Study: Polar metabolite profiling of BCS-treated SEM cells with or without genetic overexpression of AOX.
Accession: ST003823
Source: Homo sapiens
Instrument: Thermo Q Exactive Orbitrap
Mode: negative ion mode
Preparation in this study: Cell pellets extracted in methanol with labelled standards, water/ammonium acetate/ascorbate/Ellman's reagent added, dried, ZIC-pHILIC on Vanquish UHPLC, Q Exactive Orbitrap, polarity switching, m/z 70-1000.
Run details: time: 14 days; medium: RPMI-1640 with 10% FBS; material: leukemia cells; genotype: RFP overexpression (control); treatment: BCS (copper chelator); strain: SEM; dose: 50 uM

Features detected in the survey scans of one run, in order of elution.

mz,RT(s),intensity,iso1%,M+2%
784.155,457,2.3e5,-,-
127.004,457,1.8e5,-,-
425.056,457,9.9e4,-,-
279.233,457,8.0e4,-,-
398.058,457,6.1e4,-,-
372.971,458,2.0e5,17,12
75.009,458,8.8e5,-,-
168.008,458,2.3e5,-,-
201.981,458,9.3e4,-,-
219.014,458,7.9e4,-,-
785.157,458,7.4e4,-,-
93.001,458,6.5e4,-,-
371.974,458,6.1e4,-,-
80.965,460,7.5e5,-,-
112.988,460,5.2e5,-,-
281.248,460,1.4e5,22,-
241.217,460,1.3e5,-,-
339.200,460,1.2e5,-,-
96.977,460,1.1e5,-,-
297.153,460,7.1e4,-,-
241.144,460,6.4e4,-,-
391.571,460,6.1e4,-,-
74.991,461,1.6e5,-,-
197.996,461,1.1e5,-,-
205.160,461,8.7e4,-,-
166.040,461,7.7e4,-,-
115.076,463,7.4e5,-,-
145.014,463,6.3e5,6,-
229.986,463,3.1e5,-,-
396.970,463,2.8e5,-,-
397.963,463,2.4e5,-,-
350.975,463,1.7e5,-,-
584.976,463,1.3e5,-,-
127.040,463,7.9e4,-,-
159.103,463,6.8e4,-,-
277.943,463,6.7e4,-,-
323.062,464,2.5e5,-,-
264.160,464,1.5e5,-,-
193.072,464,1.4e5,-,-
149.009,464,1.1e5,-,-
404.044,464,8.7e4,-,-
298.047,464,8.3e4,-,-
294.179,464,7.8e4,-,-
143.108,466,9.0e5,-,-
401.057,466,4.0e5,-,-
371.066,466,1.7e5,-,-
163.061,466,1.3e5,-,-
141.019,466,1.2e5,-,-
409.025,466,1.1e5,-,-
331.048,466,8.5e4,-,-
137.940,466,7.5e4,-,-
213.149,466,6.2e4,-,-
162.041,467,1.7e5,-,-
259.046,467,1.6e5,-,-
261.149,467,1.5e5,-,-
422.004,467,1.4e5,-,-
390.982,467,1.2e5,-,-
169.087,467,1.2e5,-,-
325.998,467,1.1e5,8,-
113.024,467,1.1e5,-,-
135.971,467,1.1e5,-,-
379.015,467,8.7e4,-,-
200.174,467,8.5e4,-,-
159.066,467,8.4e4,-,-
96.009,467,7.5e4,-,-
172.958,467,7.4e4,-,-
334.996,467,6.8e4,-,-
87.009,469,1.0e6,-,-
138.986,469,5.5e5,-,-
408.059,469,3.6e5,-,-
390.048,469,2.9e5,-,-
229.986,469,2.8e5,-,-
276.987,469,1.6e5,-,-
392.035,469,1.6e5,-,-
260.992,469,1.6e5,-,-
427.054,469,1.6e5,-,-
426.937,469,1.4e5,-,-
407.063,469,1.2e5,-,-
426.070,469,1.2e5,-,-
397.079,469,9.5e4,-,-
321.985,469,7.8e4,-,-
245.043,469,7.5e4,-,-
271.949,469,7.3e4,-,-
124.018,469,6.4e4,-,-
198.060,469,6.1e4,-,-
364.052,470,2.1e5,-,-
89.024,470,1.3e6,-,-
112.988,470,5.6e5,-,-
382.063,470,3.9e5,-,-
379.069,470,2.6e5,-,-
408.046,470,1.8e5,-,-
201.040,470,1.5e5,-,-
243.051,470,1.2e5,-,-
197.977,470,1.0e5,-,-
210.034,470,8.0e4,-,-
342.045,470,7.6e4,-,-
189.052,470,7.5e4,-,-
163.113,470,7.4e4,-,-
419.068,470,7.3e4,-,-
586.993,471,1.4e5,-,-
78.919,472,1.4e5,-,-
386.034,472,1.1e5,-,-
92.022,472,1.1e5,-,-
122.033,472,7.3e4,-,-
221.030,472,5.8e4,-,-
270.946,473,9.9e5,-,-
578.931,473,9.0e4,-,-
272.944,473,1.0e6,6,-
143.108,473,8.9e5,-,-
403.061,473,2.5e5,-,-
235.170,473,1.5e5,-,-
80.917,473,1.2e5,-,-
419.988,473,1.0e5,-,-
170.028,473,7.4e4,-,-
305.051,473,7.2e4,-,-
399.041,473,7.0e4,-,-
410.046,475,1.1e5,-,-
138.986,475,1.2e6,-,-
364.991,475,1.1e6,-,-
229.986,475,7.5e5,-,-
350.975,475,5.2e5,-,-
365.993,475,4.5e5,-,-
426.937,475,4.3e5,-,-
381.031,475,2.8e5,-,-
260.992,475,2.6e5,-,-
93.034,475,2.5e5,-,-
586.993,475,2.4e5,-,-
275.013,475,2.3e5,-,-
276.987,475,1.5e5,-,-
625.951,475,1.5e5,-,-
274.000,475,1.5e5,-,-
505.064,475,1.4e5,-,-
584.976,475,1.4e5,-,-
151.996,475,9.3e4,-,-
295.885,475,9.2e4,-,-
389.052,475,7.8e4,-,-
123.902,475,7.7e4,-,-
199.134,475,6.9e4,-,-
378.073,475,5.8e4,-,-
351.074,476,3.0e5,-,-
116.983,476,1.5e5,-,-
185.987,476,1.1e5,-,-
297.883,476,1.0e5,-,-
253.093,476,9.0e4,-,-
350.077,476,7.4e4,-,-
187.061,476,6.4e4,-,-
207.015,476,6.4e4,-,-
362.040,478,8.5e5,-,-
380.065,478,4.6e5,-,-
378.049,478,4.2e5,17,107
362.054,478,3.6e5,-,-
433.079,478,1.0e5,-,-
213.150,478,6.2e4,-,-
421.043,479,6.6e4,-,-
145.014,479,9.5e5,-,-
76.970,479,2.7e5,-,-
477.069,479,1.6e5,-,-
377.053,479,1.5e5,-,-
95.980,479,1.4e5,-,-
179.056,479,1.3e5,-,-
379.033,479,1.3e5,-,-
131.018,479,1.3e5,-,-
361.058,479,1.1e5,-,-
344.976,479,7.9e4,-,-
250.144,479,7.1e4,-,-
364.991,481,5.7e5,-,-
287.052,481,3.9e5,-,-
426.937,481,2.3e5,-,-
382.052,481,2.2e5,-,-
229.986,481,1.7e5,-,-
111.020,481,1.6e5,-,-
353.008,481,1.5e5,13,-
586.992,481,1.4e5,-,-
247.994,481,1.3e5,-,-
625.951,481,1.3e5,-,-
144.111,481,1.1e5,-,-
416.947,481,1.0e5,-,-
350.975,481,9.9e4,-,-
584.977,481,9.7e4,-,-
327.047,481,9.6e4,-,-
260.993,481,9.1e4,-,-
178.992,481,7.6e4,-,-
274.000,481,7.5e4,-,-
225.150,481,6.6e4,-,-
335.001,482,8.2e4,-,-
393.048,482,1.4e5,-,-
213.186,482,1.3e5,-,-
395.064,482,8.7e4,-,-
459.025,482,6.6e4,-,-
319.048,482,5.9e4,-,-
258.023,484,1.1e5,-,-
305.024,484,2.6e5,-,-
315.033,484,1.6e5,-,-
266.998,484,1.4e5,-,-
227.008,484,1.3e5,-,-
277.056,484,1.2e5,-,-
226.987,484,8.7e4,-,-
222.981,484,8.4e4,-,-
173.093,484,8.1e4,-,-
200.020,484,6.9e4,-,-
102.056,484,5.9e4,-,-
349.014,485,4.2e5,19,-
376.050,485,1.7e5,-,-
160.991,485,1.5e5,-,-
377.034,485,1.5e5,-,-
154.014,485,1.2e5,-,-
431.031,485,8.8e4,-,-
367.069,487,2.2e5,18,-
395.044,487,1.0e5,-,-
112.988,487,8.5e5,-,-
349.039,487,5.7e5,-,-
195.051,487,3.7e5,-,-
167.021,487,2.9e5,-,-
162.969,487,1.4e5,-,-
290.056,487,8.0e4,-,-
143.035,487,6.9e4,-,-
366.073,487,6.8e4,-,-
231.051,487,6.8e4,-,-
353.036,488,2.2e5,-,-
336.062,489,1.3e6,-,-
87.009,489,1.0e6,-,-
211.001,489,6.8e5,-,-
71.014,489,5.8e5,-,-
365.054,489,5.4e5,10,-
197.808,489,5.1e5,-,-
369.013,489,4.2e5,15,-
291.053,489,3.7e5,-,-
195.811,489,3.5e5,-,-
373.062,489,2.8e5,-,-
199.805,489,2.1e5,-,-
446.990,489,2.0e5,19,-
173.082,489,1.6e5,-,-
132.868,489,9.9e4,-,-
133.014,489,9.9e4,-,-
394.009,489,9.7e4,-,-
293.069,489,8.4e4,-,-
365.013,489,7.3e4,-,-
397.008,489,6.7e4,-,-
358.071,489,5.8e4,-,-
339.074,490,4.6e5,-,-
338.078,490,1.2e5,-,-
418.995,490,9.2e4,-,-
307.085,490,6.9e4,-,-
341.018,490,3.4e5,10,-
299.062,490,2.9e5,-,-
329.073,490,2.8e5,-,-
380.986,490,2.8e5,-,-
357.068,490,2.7e5,-,-
181.072,490,1.4e5,-,-
311.068,490,9.2e4,-,-
274.054,490,6.5e4,-,-
138.015,490,6.0e4,-,-
75.009,492,1.2e6,-,-
308.067,492,1.1e6,-,-
263.058,492,4.4e5,-,-
383.065,492,1.9e5,-,-
271.067,492,1.9e5,-,-
431.058,492,9.8e4,-,-
435.055,492,9.0e4,-,-
340.077,492,7.4e4,-,-
369.068,492,6.8e4,-,-
112.999,492,5.9e4,-,-
381.989,492,5.8e4,-,-
352.056,493,1.9e5,-,-
313.023,493,1.7e5,-,-
326.073,493,1.2e5,-,-
342.980,493,1.2e5,-,-
189.040,493,1.2e5,-,-
202.072,493,1.1e5,-,-
166.015,493,1.1e5,-,-
437.071,493,1.1e5,-,-
351.056,493,8.6e4,-,-
585.024,493,8.2e4,-,-
351.073,493,7.6e4,-,-
513.075,493,6.9e4,-,-
593.958,493,6.2e4,-,-
567.049,494,2.8e5,26,-
325.095,494,1.1e5,-,-
491.093,494,9.9e4,-,-
389.066,494,8.6e4,-,-
321.064,494,6.5e4,-,-
117.019,494,1.3e6,-,-
112.988,494,1.1e6,-,-
353.053,494,8.9e5,10,-
229.997,494,8.7e5,-,-
177.040,494,5.4e5,-,-
808.123,494,2.7e5,-,-
329.061,494,2.1e5,-,-
227.015,494,2.0e5,-,-
589.031,494,1.5e5,-,-
563.042,494,1.4e5,-,-
101.004,494,1.4e5,-,-
185.969,494,1.4e5,-,-
273.073,494,1.3e5,-,-
349.058,494,1.3e5,-,-
319.994,494,1.2e5,-,-
207.015,494,1.2e5,-,-
315.057,494,1.2e5,-,-
178.992,494,1.2e5,-,-
160.842,494,1.1e5,-,-
354.068,494,1.0e5,-,-
238.007,494,9.8e4,-,-
226.905,494,9.1e4,-,-
248.054,494,8.7e4,-,-
638.998,494,8.5e4,-,-
664.985,494,6.9e4,-,-
534.022,496,1.1e5,-,-
403.556,496,9.9e4,-,-
643.005,496,7.4e4,-,-
213.981,496,6.3e5,-,-
239.003,496,3.0e5,-,-
217.048,496,2.7e5,-,-
245.007,496,2.6e5,-,-
100.012,496,2.4e5,-,-
73.029,496,1.9e5,-,-
112.012,496,1.7e5,-,-
211.986,496,1.6e5,-,-
132.868,496,1.3e5,-,-
243.009,496,1.0e5,-,-
476.027,496,9.8e4,-,-
320.063,496,7.7e4,-,-
338.973,496,7.4e4,-,-
282.055,496,7.3e4,-,-
660.980,496,6.5e4,-,-
350.054,497,2.1e5,-,-
229.958,497,1.1e5,-,-
247.047,497,1.1e5,-,-
249.025,497,1.3e6,10,1
309.046,497,1.0e6,15,-
228.009,497,6.9e5,-,-
281.051,497,6.9e5,-,-
334.058,497,6.4e5,-,-
244.023,497,4.3e5,-,-
322.993,497,4.0e5,-,-
124.988,497,3.5e5,-,-
317.032,497,2.4e5,-,-
230.997,497,2.1e5,-,-
343.052,497,1.9e5,-,-
318.064,497,1.9e5,-,-
175.013,497,1.8e5,-,-
288.041,497,1.3e5,-,-
458.068,497,1.1e5,-,-
316.036,497,9.1e4,-,-
290.069,497,8.6e4,-,-
291.083,497,8.5e4,-,-
438.967,497,8.3e4,-,-
466.012,497,7.9e4,-,-
512.040,497,7.8e4,-,-
249.991,497,7.4e4,-,-
241.144,497,7.1e4,-,-
241.012,499,3.1e5,-,-
334.061,499,1.7e5,-,-
305.032,499,1.2e5,-,-
289.037,499,7.1e5,-,-
118.051,499,5.0e5,-,-
323.043,499,4.3e5,-,-
92.928,499,3.3e5,-,-
351.038,499,3.3e5,-,-
158.993,499,2.9e5,-,-
144.965,499,2.6e5,-,-
178.975,499,2.3e5,-,-
333.062,499,2.1e5,-,-
361.057,499,1.5e5,-,-
350.041,499,1.5e5,-,-
317.015,499,1.5e5,-,-
246.020,499,1.3e5,-,-
86.025,499,1.3e5,-,-
513.024,499,1.0e5,-,-
333.027,499,9.9e4,-,-
356.998,499,9.3e4,-,-
342.044,499,8.5e4,-,-
219.051,499,8.2e4,-,-
319.048,499,8.1e4,-,-
235.170,499,8.1e4,-,-
417.060,499,7.5e4,-,-
221.030,499,7.4e4,-,-
248.077,499,6.5e4,-,-
405.059,499,6.4e4,-,-
345.062,499,6.3e4,-,-
285.955,500,6.9e4,-,-
144.006,500,1.1e6,-,-
182.988,500,9.3e5,-,-
196.986,500,6.4e5,-,-
175.044,500,2.8e5,-,-
198.983,500,2.5e5,-,-
94.925,500,2.3e5,-,-
114.019,500,2.2e5,-,-
353.036,500,1.1e5,-,-
357.031,500,9.9e4,-,-
299.022,500,9.6e4,-,-
294.009,500,8.2e4,-,-
364.069,500,8.2e4,-,-
381.081,500,8.0e4,-,-
373.022,500,6.6e4,-,-
105.019,502,1.3e6,-,-
216.993,502,9.1e5,-,-
160.025,502,8.1e5,-,-
382.063,502,4.7e5,-,-
179.056,502,2.8e5,-,-
338.044,502,2.8e5,-,-
